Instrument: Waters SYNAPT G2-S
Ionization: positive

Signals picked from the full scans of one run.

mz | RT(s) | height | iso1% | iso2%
153.999 | 72 | 2.2e3 | - | -
345.086 | 75 | 1.9e4 | 25 | 3
136.062 | 81 | 4.8e3 | - | -
121.043 | 84 | 1.7e3 | - | -
136.022 | 86 | 1.2e4 | 12 | -
149.074 | 86 | 2.7e3 | 9 | -
181.973 | 87 | 1.3e3 | - | -
136.022 | 185 | 1.3e3 | 10 | -
183.969 | 359 | 1.3e3 | - | -
181.973 | 360 | 1.2e4 | - | -
153.978 | 360 | 1.8e3 | - | -
136.022 | 360 | 1.1e3 | - | -
220.982 | 360 | 1.0e3 | - | -
158.004 | 361 | 1.3e3 | 12 | -
297.058 | 381 | 1.1e3 | - | -
167.994 | 386 | 1.0e4 | 13 | 10
188.020 | 406 | 1.0e3 | - | -
151.033 | 422 | 6.0e3 | 13 | 5
183.004 | 454 | 2.4e4 | 11 | 7
225.015 | 454 | 1.7e4 | 13 | 6
165.978 | 454 | 9.4e3 | 11 | 6
207.004 | 454 | 9.0e3 | 10 | 8
246.996 | 454 | 1.7e3 | - | -
297.058 | 470 | 2.0e3 | - | -
295.079 | 486 | 2.4e3 | - | -
269.020 | 490 | 3.3e3 | - | -
270.944 | 492 | 1.5e3 | - | -
137.042 | 502 | 1.8e3 | 12 | -
371.184 | 508 | 1.2e3 | - | -
257.066 | 518 | 1.2e3 | - | -
183.004 | 519 | 2.5e4 | 10 | 8
165.978 | 519 | 1.6e4 | - | -
207.004 | 519 | 1.4e4 | 10 | -
359.169 | 523 | 1.5e3 | - | -
306.242 | 523 | 1.3e3 | - | -
228.102 | 524 | 6.3e3 | 13 | -
212.201 | 526 | 1.3e3 | - | -
359.164 | 526 | 9.3e2 | - | -
306.242 | 530 | 4.0e3 | - | -
332.964 | 531 | 1.8e3 | - | -
400.232 | 532 | 4.2e3 | 18 | -
249.196 | 539 | 1.8e3 | - | -
234.004 | 541 | 2.7e3 | - | -
237.052 | 541 | 1.5e3 | - | -
400.233 | 549 | 3.5e3 | 24 | -
249.196 | 549 | 3.1e3 | 24 | -
228.051 | 552 | 2.4e3 | - | -
950.285 | 552 | 9.9e2 | - | -
345.274 | 554 | 1.9e3 | - | -
406.222 | 557 | 1.1e3 | - | -
313.067 | 559 | 4.2e3 | - | -
146.081 | 559 | 3.1e3 | - | -
224.019 | 559 | 3.1e3 | - | -
167.993 | 559 | 2.0e3 | - | -
570.456 | 562 | 1.3e3 | - | -
477.145 | 564 | 9.5e2 | - | -
179.064 | 566 | 3.2e3 | - | -
399.163 | 566 | 3.0e3 | - | -
788.606 | 568 | 1.1e3 | - | -
399.159 | 576 | 1.5e3 | 41 | -
402.249 | 576 | 1.3e3 | - | -
441.121 | 576 | 1.2e3 | - | -
182.190 | 580 | 1.3e4 | 15 | -
279.093 | 580 | 2.7e3 | - | -
293.109 | 582 | 1.3e3 | - | -
240.232 | 590 | 3.6e4 | 17 | 1
343.295 | 590 | 1.6e4 | 19 | -
365.277 | 590 | 1.3e3 | - | -
377.182 | 593 | 1.4e3 | - | -
239.031 | 595 | 3.5e3 | - | -
526.429 | 595 | 1.9e3 | 43 | -
301.284 | 596 | 3.0e4 | 19 | -
219.187 | 596 | 1.3e3 | - | -
167.994 | 599 | 1.9e3 | - | -
238.077 | 599 | 1.1e3 | - | -
978.319 | 601 | 1.9e3 | 38 | -
1154.519 | 606 | 4.5e3 | 63 | 18
1195.544 | 606 | 3.0e3 | 77 | -
1159.476 | 606 | 1.5e3 | 50 | -
788.604 | 606 | 9.3e2 | - | -
318.927 | 611 | 2.4e3 | - | -
272.258 | 611 | 9.7e2 | - | -
570.928 | 613 | 4.8e3 | 32 | 69
1004.333 | 613 | 2.3e3 | 33 | -
482.404 | 613 | 2.0e3 | 36 | -
1034.379 | 613 | 1.6e3 | - | -
437.152 | 613 | 1.4e3 | - | -
329.105 | 613 | 9.7e2 | - | -
316.929 | 615 | 4.1e3 | 11 | -
416.135 | 618 | 1.4e3 | - | -
611.312 | 621 | 1.6e3 | - | -
472.195 | 621 | 1.0e3 | - | -
438.377 | 625 | 1.1e3 | 35 | -
421.351 | 626 | 1.5e3 | - | -
1054.350 | 627 | 1.7e3 | 41 | -
377.325 | 627 | 1.6e3 | - | -
493.111 | 629 | 2.4e3 | - | -
316.929 | 629 | 2.3e3 | - | -
570.928 | 629 | 1.7e3 | - | -
572.926 | 629 | 1.1e3 | - | -
